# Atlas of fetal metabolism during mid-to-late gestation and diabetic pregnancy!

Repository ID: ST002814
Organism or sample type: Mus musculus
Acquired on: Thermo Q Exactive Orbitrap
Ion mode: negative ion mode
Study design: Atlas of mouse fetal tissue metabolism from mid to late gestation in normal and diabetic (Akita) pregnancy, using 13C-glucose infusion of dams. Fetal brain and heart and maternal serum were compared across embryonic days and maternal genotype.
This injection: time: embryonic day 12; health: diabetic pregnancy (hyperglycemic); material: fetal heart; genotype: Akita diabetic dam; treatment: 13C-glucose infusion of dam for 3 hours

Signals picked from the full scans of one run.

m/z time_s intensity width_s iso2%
271.081 783 7.5e4 27 -
301.050 783 7.1e4 33 -
229.061 783 6.6e4 30 -
178.058 783 5.9e4 27 -
362.147 783 5.2e4 30 -
257.086 783 5.0e4 30 -
225.003 783 4.8e4 20 -
174.101 783 4.5e4 27 -
295.033 783 4.5e4 33 -
213.083 783 4.4e4 30 -
315.044 783 4.3e4 33 -
391.179 783 4.1e4 20 -
253.076 783 3.3e4 30 -
251.093 783 2.8e4 30 -
184.933 783 2.7e4 23 -
156.076 783 2.4e4 27 -
335.025 783 2.1e4 33 -
319.047 783 2.1e4 33 -
467.174 783 1.5e4 20 -
475.162 783 1.3e4 17 -
104.999 783 1.2e4 136 -
407.143 783 1.2e4 13 -
182.982 783 1.2e4 30 -
315.032 783 1.1e4 30 -
400.996 783 1.1e4 26 -
373.065 783 1.1e4 17 -
309.027 783 1.0e4 20 -
166.060 783 1.0e4 47 -
504.150 783 1.0e4 23 -
385.161 783 9.8e3 13 -
543.308 783 9.4e3 13 -
293.050 783 9.1e3 23 -
391.039 783 9.0e3 27 -
580.284 783 8.9e3 13 -
173.127 786 2.7e4 30 -
173.080 786 1.9e4 30 -
337.026 786 1.7e4 33 -
173.164 786 1.3e4 20 -
331.009 786 1.2e4 26 -
385.032 786 1.1e4 26 -
384.129 786 1.1e4 30 -
329.071 786 1.1e4 23 -
126.055 786 9.3e3 452 -
209.008 789 4.8e4 16 -
196.975 789 2.2e4 20 -
341.042 789 1.4e4 30 -
291.086 789 8.6e3 23 -
199.133 789 8.3e3 58 -
182.955 792 6.9e4 235 -
317.873 792 2.6e4 23 -
184.953 792 1.8e4 23 -
183.028 796 4.3e4 34 -
220.935 799 3.9e4 125 -
219.939 799 1.1e4 109 -
320.894 799 1.0e4 78 -
206.008 799 8.7e3 13 -
232.924 799 8.1e3 58 -
153.065 802 1.4e4 30 -
339.199 802 1.1e4 448 -
182.996 806 2.5e4 154 -
184.937 806 1.7e4 67 -
182.926 806 1.5e4 34 -
260.928 806 1.3e4 143 -
94.992 809 1.5e5 30 -
137.939 809 2.7e4 569 -
182.979 809 2.2e4 52 -
169.086 809 1.1e4 108 -
238.888 809 1.1e4 47 -
168.057 809 9.2e3 74 -
249.094 813 1.7e4 24 -
285.096 813 9.1e3 14 -
209.101 816 6.0e4 28 -
192.918 816 3.5e4 283 -
298.912 816 1.8e4 139 -
293.083 816 1.3e4 21 -
307.078 816 1.2e4 21 -
196.927 816 1.1e4 280 -
315.065 816 1.1e4 17 -
260.891 816 1.1e4 215 -
166.046 816 1.1e4 294 -
398.207 816 1.0e4 17 -
243.076 816 8.8e3 17 -
225.003 819 8.0e4 21 -
166.060 819 1.0e4 48 -
288.894 819 8.1e3 31 -
241.993 826 4.0e4 20 -
180.988 826 1.3e4 65 -
133.017 826 1.1e4 489 -
330.038 826 9.8e3 257 -
258.004 830 1.6e4 21 -
166.047 830 8.8e3 147 -
94.992 833 1.8e5 24 -
182.956 833 6.8e4 48 -
118.941 837 1.1e5 28 -
282.855 837 9.7e4 28 -
322.847 837 3.7e4 28 -
358.849 837 3.2e4 28 -
300.853 837 2.9e4 28 -
280.860 837 2.8e4 28 -
471.960 837 2.7e4 28 -
380.831 837 2.2e4 42 -
388.819 837 1.9e4 24 -
138.931 837 1.9e4 24 -
240.895 837 1.9e4 28 -
146.919 837 1.7e4 20 -
320.852 837 1.5e4 24 -
276.847 837 1.5e4 28 -
402.813 837 1.4e4 31 -
294.848 837 1.3e4 31 -
298.829 837 1.3e4 24 -
378.842 837 1.3e4 21 -
278.871 837 1.2e4 20 -
340.845 837 1.2e4 17 -
276.838 837 1.0e4 27 -
422.794 837 9.4e3 21 -
406.816 837 8.8e3 17 -
234.871 837 8.3e3 34 -
316.830 840 1.8e4 28 -
493.942 840 1.5e4 28 -
182.927 840 1.4e4 82 -
238.869 840 9.5e3 110 -
360.844 840 9.2e3 17 -
183.028 844 4.6e4 27 -
184.986 844 2.4e4 64 -
184.952 844 2.0e4 48 -
106.040 844 1.8e4 21 -
225.003 851 7.7e4 20 -
252.998 851 4.1e4 27 -
184.952 851 2.0e4 55 -
182.991 857 8.1e4 154 -
358.837 857 2.6e4 48 -
402.800 857 1.4e4 24 -
264.469 857 8.5e3 17 -
184.927 857 8.1e3 31 -
94.992 861 2.0e5 27 -
340.839 861 2.0e5 24 -
158.924 861 1.9e5 27 -
182.937 861 8.2e4 24 -
362.821 861 6.4e4 24 -
438.816 861 2.5e4 24 -
384.803 861 2.5e4 27 -
380.819 861 2.4e4 27 -
551.927 861 2.1e4 24 -
186.903 861 2.0e4 27 -
529.943 861 1.8e4 24 -
320.861 861 1.7e4 24 -
356.804 861 1.7e4 24 -
460.798 861 1.6e4 20 -
360.826 861 1.5e4 34 -
573.908 861 1.2e4 14 -
356.813 861 1.1e4 17 -
166.060 861 1.1e4 41 -
418.778 861 8.7e3 20 -
179.909 861 8.3e3 14 -
416.834 861 8.2e3 17 -
178.914 864 3.1e4 31 -
378.785 864 1.5e4 20 -
297.152 864 1.4e4 451 -
182.999 864 1.2e4 41 -
424.795 864 1.1e4 51 -
197.894 864 1.0e4 20 -
156.938 864 9.0e3 264 -
183.029 868 4.6e4 27 -
99.970 871 8.5e3 270 -
242.977 874 2.5e4 21 -
166.076 874 1.5e4 130 -
240.889 874 1.1e4 311 -
123.901 874 1.0e4 314 -
184.988 878 2.8e4 79 -
182.942 878 1.2e4 34 -
184.952 885 1.9e4 41 -
398.823 888 1.1e5 24 -
420.805 888 2.4e4 28 -
198.908 888 1.8e4 24 -
165.942 888 1.7e4 294 -
184.985 888 1.5e4 14 -
134.972 888 1.3e4 314 -
442.787 888 9.3e3 21 -
217.881 888 8.6e3 14 -
182.987 892 5.8e4 24 -
209.892 892 2.9e4 24 -
106.942 892 1.7e4 34 -
438.802 892 1.0e4 17 -
174.953 892 8.4e3 150 -
182.945 895 2.0e4 24 -
167.052 895 1.2e4 489 -
166.060 895 1.1e4 48 -
242.913 895 1.1e4 280 -
237.870 898 8.1e3 99 -
406.901 902 1.2e4 216 -
184.937 905 2.0e4 164 -
115.919 905 9.5e3 20 -
258.004 909 3.3e4 24 -
184.952 909 1.9e4 61 -
347.987 909 1.2e4 277 -
123.945 912 2.0e4 116 -
231.914 912 1.3e4 287 -
312.912 912 9.0e3 140 -
206.046 915 1.3e5 431 -
183.030 915 4.9e4 24 -
121.043 915 8.1e3 168 -
196.940 919 1.3e4 229 -
478.789 919 1.2e4 31 -
266.010 919 1.1e4 283 -
111.044 919 8.2e3 171 -
176.941 922 3.6e4 307 -
258.891 922 2.1e4 280 -
142.962 922 1.6e4 291 -
175.932 922 1.4e4 27 -
182.955 926 6.1e4 65 -
346.844 926 8.6e3 185 -
182.930 929 3.6e4 44 -
184.952 932 1.9e4 68 -
248.079 932 8.3e3 314 -
182.987 940 6.6e4 34 -
141.965 940 1.4e4 311 -
169.086 940 1.1e4 253 -
166.060 940 1.1e4 137 -
121.013 940 8.6e3 89 -
182.937 943 7.2e4 41 -
184.989 943 2.2e4 38 -
209.089 943 1.2e4 438 -
182.898 946 4.1e4 41 -
268.070 946 3.4e4 263 -
356.866 946 9.8e3 185 -
214.933 950 1.6e4 260 -
166.031 956 1.3e4 58 -
166.029 960 1.3e4 130 -
140.964 963 1.0e5 294 -
156.947 963 2.1e4 250 -
366.046 963 9.3e3 178 -
148.960 967 2.4e4 263 -
290.016 967 1.9e4 270 -
190.918 967 1.5e4 267 -
284.048 967 1.5e4 267 -
350.019 967 1.0e4 195 -
184.951 970 1.9e4 48 -
274.918 970 1.1e4 243 -
320.890 970 8.7e3 120 -
182.988 974 7.1e4 31 -
328.924 974 4.6e4 219 -
182.955 977 6.4e4 106 -
134.960 977 3.7e4 502 -
234.925 977 1.5e4 158 -
240.021 977 1.3e4 300 -
355.097 977 1.2e4 418 -
234.932 980 1.7e4 212 -
266.037 980 1.2e4 284 -
336.867 980 1.1e4 164 -
90.970 984 1.8e5 465 -
172.916 984 1.5e4 270 -
114.950 987 2.5e4 318 -
415.991 987 1.0e4 247 -
83.993 987 9.3e3 290 -
141.054 987 8.1e3 157 -
182.998 991 2.3e4 28 -
158.975 991 2.0e4 284 -
188.953 991 1.6e4 254 -
371.964 991 1.4e4 280 -
132.983 991 1.3e4 263 -
233.102 991 8.5e3 178 -
182.926 991 8.5e3 21 -
116.078 991 8.1e3 141 -
168.960 994 3.9e4 189 -
305.993 994 2.5e4 274 -
232.949 994 1.3e4 130 -
447.995 994 9.8e3 158 -
216.915 994 8.7e3 168 -
182.930 998 3.5e4 86 -
314.885 998 2.4e4 178 -
138.981 998 1.1e4 202 -
334.042 998 9.1e3 267 -
168.057 998 8.7e3 226 -
250.947 1001 1.1e5 219 -
212.949 1001 1.2e4 192 -
332.896 1001 1.2e4 123 -
74.992 1005 4.7e4 445 -
354.877 1005 2.0e4 199 -
189.957 1005 1.7e4 271 -
182.995 1005 1.5e4 28 -
322.861 1005 1.1e4 195 -
255.918 1005 1.1e4 178 -
388.028 1005 1.0e4 164 -
184.986 1008 2.4e4 65 -
252.943 1008 1.6e4 185 -
166.076 1008 1.3e4 100 -
118.008 1008 1.2e4 215 -
172.975 1008 1.2e4 264 -
292.916 1008 9.2e3 96 -
250.036 1011 1.1e5 438 -
192.975 1011 1.9e4 168 -
156.942 1015 1.8e5 317 -
172.969 1015 1.5e5 206 -
254.918 1015 7.9e4 209 -
154.958 1015 3.9e4 192 -
280.905 1015 2.2e4 233 -
152.982 1015 2.1e4 192 -
76.990 1015 1.0e4 314 -
268.919 1015 9.6e3 175 -
184.951 1018 1.8e4 72 -
182.943 1018 1.3e4 76 -
251.946 1018 1.2e4 202 -
312.912 1018 1.0e4 45 -
182.955 1025 6.1e4 116 -
154.971 1025 2.8e4 144 -
256.890 1025 2.3e4 219 -
254.931 1025 1.7e4 127 -
354.041 1025 1.4e4 195 -
238.948 1025 9.8e3 254 -
164.034 1025 8.3e3 75 -
288.070 1029 2.4e4 195 -
207.049 1029 9.2e3 212 -
194.951 1032 1.0e5 212 -
156.907 1032 2.0e4 38 -
299.863 1032 1.3e4 21 -
198.948 1032 1.2e4 195 -
182.935 1036 8.0e4 41 -
182.996 1036 2.4e4 31 -
194.963 1036 1.7e4 144 -
182.944 1036 1.3e4 48 -
184.893 1036 1.2e4 120 -
238.891 1039 1.6e4 34 -
296.882 1042 1.5e4 134 -
181.957 1042 1.2e4 230 -
282.905 1042 1.1e4 254 -
411.957 1042 1.1e4 226 -
294.923 1042 9.5e3 72 -
120.995 1042 8.8e3 55 -
294.911 1046 2.5e4 195 -
184.937 1046 1.6e4 62 -
376.859 1046 1.4e4 181 -
342.872 1046 1.2e4 120 -
296.900 1046 1.1e4 229 -
440.006 1046 1.1e4 209 -
330.008 1046 1.0e4 254 -
290.028 1049 6.4e4 288 -
234.944 1049 4.6e4 137 -
224.947 1049 1.1e4 281 -
346.844 1049 1.0e4 68 -
412.847 1049 9.2e3 31 -
83.024 1049 9.0e3 31 -
95.024 1049 8.5e3 72 -
222.914 1053 1.4e5 284 -
182.991 1053 7.0e4 82 -
272.018 1053 4.1e4 294 -
185.027 1053 1.6e4 44 -
276.901 1053 1.4e4 171 -
280.872 1053 1.4e4 277 -
346.876 1053 1.3e4 219 -
166.078 1053 1.1e4 34 -
344.852 1053 9.8e3 68 -
366.875 1053 9.8e3 96 -
460.005 1053 8.6e3 34 -
306.896 1056 3.1e4 147 -
184.989 1056 2.3e4 92 -
316.044 1056 2.0e4 264 -
282.905 1056 1.4e4 20 -
236.933 1056 9.8e3 150 -
340.896 1056 9.5e3 41 -
302.905 1056 8.2e3 48 -
235.904 1056 8.2e3 79 -
180.957 1059 9.2e4 284 -
183.029 1059 4.9e4 31 -
184.930 1059 1.8e4 31 -
247.911 1059 1.8e4 37 -
260.923 1059 1.7e4 137 -
206.936 1059 1.5e4 205 -
316.892 1059 1.4e4 72 -
234.956 1059 1.3e4 86 -
112.998 1059 9.3e3 431 -
280.881 1059 8.7e3 41 -
258.947 1063 1.8e4 137 -
298.939 1063 1.3e4 62 -
72.968 1063 1.3e4 438 -
341.867 1063 9.7e3 17 -
521.954 1063 9.2e3 34 -
393.955 1063 8.1e3 37 -
246.929 1066 9.7e4 68 19
224.915 1066 7.5e4 62 -
300.916 1066 3.0e4 61 -
300.904 1066 2.0e4 174 -
356.000 1066 1.8e4 47 -
237.133 1066 1.3e4 519 -
382.863 1066 1.0e4 44 -
244.946 1066 9.3e3 44 -
255.900 1066 9.2e3 37 -
410.823 1066 9.0e3 24 -
200.956 1070 1.5e5 79 -
312.010 1070 9.6e4 65 -
204.912 1070 8.5e4 89 -
244.905 1070 6.7e4 44 -
262.907 1070 5.8e4 58 -
312.901 1070 5.1e4 44 -
426.854 1070 1.5e4 51 -
300.893 1070 1.5e4 24 -
388.866 1070 1.2e4 24 -
422.008 1070 9.9e3 37 -
308.882 1070 9.5e3 27 -
348.874 1070 8.8e3 34 -
266.928 1073 1.3e5 44 -
